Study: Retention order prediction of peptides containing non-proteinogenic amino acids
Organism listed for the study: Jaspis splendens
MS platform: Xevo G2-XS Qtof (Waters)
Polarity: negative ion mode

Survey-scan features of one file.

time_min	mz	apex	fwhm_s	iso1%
10.78	115.926	2.8e2	1	-
10.78	216.856	4.6e2	2	-
10.78	485.278	3.9e2	0	-
10.78	339.211	4.4e2	1	-
10.78	117.928	4.4e2	3	-
10.79	101.938	3.2e2	1	-
10.81	297.250	2.7e2	2	-
10.81	144.925	3.1e2	1	-
10.81	200.852	2.6e2	1	-
10.81	117.931	4.0e2	3	-
10.81	485.279	2.9e2	0	49
10.81	339.203	6.5e2	2	-
10.82	200.860	4.8e2	2	-
10.83	485.289	5.8e2	1	-
10.84	339.196	3.6e2	1	-
10.84	144.921	2.8e2	1	-
10.85	144.927	3.9e2	0	-
10.85	339.201	6.9e2	2	-
10.85	384.711	2.7e2	1	-
10.85	101.936	4.2e2	2	-
10.86	144.924	5.0e2	1	-
10.86	391.257	3.0e2	1	-
10.87	115.924	4.4e2	1	-
10.87	316.778	2.9e2	1	-
10.87	216.856	5.8e2	1	-
10.87	297.257	2.9e2	1	-
10.88	99.923	2.7e2	1	-
10.88	299.780	2.7e2	0	-
10.89	316.775	2.8e2	0	-
10.89	339.212	2.8e2	1	-
10.89	117.926	6.1e2	1	-
10.90	316.790	4.6e2	1	-
10.90	326.197	4.7e2	1	-
10.90	383.714	6.8e2	3	-
10.90	339.207	7.2e2	2	-
10.90	383.704	6.3e2	3	39
10.90	384.700	3.4e2	2	-
10.91	134.899	3.2e2	2	-
10.91	217.853	2.9e2	3	-
10.93	271.229	4.6e2	2	-
10.93	201.865	2.8e2	3	-
10.93	234.821	3.2e2	4	-
10.93	199.854	4.4e2	4	-
10.93	316.786	3.6e2	2	-
10.93	117.936	2.7e2	1	-
10.94	144.922	5.6e2	4	-
10.94	299.029	3.0e2	2	-
10.94	316.775	4.5e2	3	-
10.94	713.191	3.9e2	3	-
10.94	329.034	3.1e2	1	-
10.94	234.816	3.8e2	1	-
10.94	199.846	3.1e2	3	-
10.94	184.864	3.0e2	3	-
10.94	271.233	3.6e2	1	-
10.94	317.779	2.7e2	3	-
10.94	217.858	3.9e2	1	-
10.94	98.939	3.6e2	1	-
10.94	485.292	3.3e2	1	-
10.94	99.929	5.6e2	1	-
10.94	144.928	5.6e2	1	-
10.94	299.025	3.6e2	1	-
10.94	399.704	3.3e2	1	-
10.95	234.822	5.8e2	1	-
10.95	299.261	4.2e2	2	-
10.95	384.711	4.0e2	1	-
10.96	117.931	6.5e2	1	-
10.96	326.188	4.6e2	2	-
10.96	301.031	3.2e2	1	-
10.96	384.703	3.3e2	1	-
10.97	339.207	5.5e2	2	-
10.97	102.935	2.8e2	1	-
10.97	115.925	4.3e2	1	-
10.97	184.861	3.1e2	1	-
10.97	713.205	3.6e2	1	-
10.98	713.182	3.4e2	2	-
10.98	199.851	5.3e2	1	-
10.98	297.243	5.4e2	1	-
10.98	201.861	5.0e2	2	-
10.98	299.259	4.4e2	2	-
10.98	299.012	2.9e2	2	-
10.98	485.281	2.8e2	1	-
10.99	383.703	6.5e2	0	-
10.99	117.929	4.9e2	4	-
10.99	184.864	5.7e2	1	-
10.99	114.935	2.9e2	6	-
10.99	253.051	3.7e2	1	-
10.99	199.860	4.7e2	1	-
11.00	316.781	3.6e2	2	18
11.00	234.818	3.3e2	2	-
11.00	713.183	4.6e2	1	-
11.00	301.043	3.1e2	1	-
11.00	115.926	4.9e2	1	-
11.01	115.918	5.4e2	1	-
11.01	297.242	4.9e2	1	-
11.01	234.824	3.2e2	1	-
11.01	325.176	3.0e2	1	-
11.01	713.193	5.8e2	0	-
11.01	383.698	3.2e2	1	-
11.01	179.000	3.1e2	3	-
11.01	199.850	4.5e2	1	-
11.02	301.034	3.7e2	1	-
11.02	253.055	3.6e2	2	-
11.02	347.040	2.9e2	1	-
11.02	713.168	4.3e2	1	26
11.02	339.201	3.4e2	2	-
11.02	253.052	4.6e2	1	-
11.03	637.155	6.8e2	2	-
11.03	117.931	4.1e2	2	-
11.03	713.180	3.8e2	1	-
11.03	326.194	2.6e2	1	-
11.03	216.851	4.8e2	1	-
11.03	638.165	3.0e2	2	-
11.03	299.027	4.8e2	1	-
11.03	228.856	4.5e2	2	-
11.03	637.164	4.4e2	2	-
11.04	199.861	4.4e2	1	-
11.04	297.243	5.1e2	1	-
11.04	638.162	3.6e2	1	-
11.04	301.033	5.0e2	1	-
11.04	383.703	3.7e2	3	-
11.05	202.859	4.4e2	1	-
11.05	299.024	3.6e2	1	-
11.05	184.863	6.7e2	4	-
11.05	347.047	3.8e2	1	-
11.05	383.712	4.1e2	3	-
11.05	297.239	2.9e2	1	-
11.05	216.856	3.9e2	2	-
11.05	325.178	2.9e2	1	-
11.06	179.003	4.1e2	1	-
11.06	325.187	4.5e2	1	-
11.06	198.864	2.8e2	1	-
11.06	112.985	4.3e2	2	-
11.06	199.859	4.1e2	1	-
11.06	228.850	3.6e2	1	-
11.06	637.139	3.1e2	2	-
11.06	329.028	2.8e2	1	-
11.06	182.986	2.7e2	1	-
11.06	202.870	2.7e2	1	-
11.06	271.228	6.0e2	3	-
11.06	339.236	4.0e2	0	-
11.06	102.932	3.7e2	1	-
11.07	99.929	7.5e2	1	-
11.07	101.929	3.5e2	1	-
11.07	299.259	4.4e2	2	-
11.07	228.862	2.6e2	1	-
11.07	184.872	3.4e2	2	-
11.07	234.825	3.3e2	2	-
11.07	182.990	3.0e2	3	-
11.08	102.934	3.9e2	1	-
11.08	299.266	3.2e2	1	-
11.08	199.848	3.7e2	1	-
11.08	297.241	3.0e2	1	-
11.08	637.147	6.3e2	2	-
11.08	299.020	4.8e2	3	25
11.08	297.245	3.7e2	2	-
11.08	101.940	3.1e2	1	-
11.09	101.936	6.7e2	3	-
11.09	637.155	5.6e2	1	-
11.09	301.043	3.9e2	1	-
11.09	339.202	2.6e2	1	-
11.09	99.923	6.3e2	1	-
11.09	98.939	4.0e2	2	-
11.10	297.251	3.7e2	1	-
11.10	347.036	3.3e2	1	-
11.10	202.860	3.0e2	1	-
11.10	361.060	2.9e2	1	-
11.10	198.864	2.9e2	2	-
11.10	299.263	2.6e2	1	-
11.10	301.034	3.9e2	1	-
11.10	199.860	3.0e2	1	-
11.11	271.224	4.0e2	1	-
11.11	347.050	3.1e2	1	-
11.12	201.857	7.5e2	1	-
11.12	253.052	5.4e2	4	-
11.12	117.930	2.6e2	1	-
11.12	297.246	4.4e2	1	-
11.12	925.238	2.8e2	1	36
11.12	713.204	5.3e2	1	-
11.12	285.244	3.7e2	1	-
11.13	201.861	6.3e2	1	-
11.13	637.158	5.7e2	1	39
11.13	557.115	4.4e2	1	33
11.13	199.860	3.1e2	1	-
11.13	184.862	4.6e2	4	-
11.13	713.168	3.0e2	4	-
11.13	485.067	6.3e2	1	52
11.13	485.085	5.0e2	2	-
11.13	228.857	3.6e2	1	-
11.13	714.188	3.5e2	1	-
11.13	239.067	3.1e2	1	-
11.13	102.935	3.1e2	1	-
11.13	253.055	6.3e2	1	-
11.13	234.820	3.4e2	1	-
11.13	199.853	3.2e2	1	-
11.13	179.003	3.2e2	1	-
11.14	361.066	2.7e2	1	-
11.14	198.871	3.5e2	1	-
11.14	329.035	4.2e2	1	-
11.15	269.217	2.6e2	1	-
11.15	347.045	5.0e2	3	30
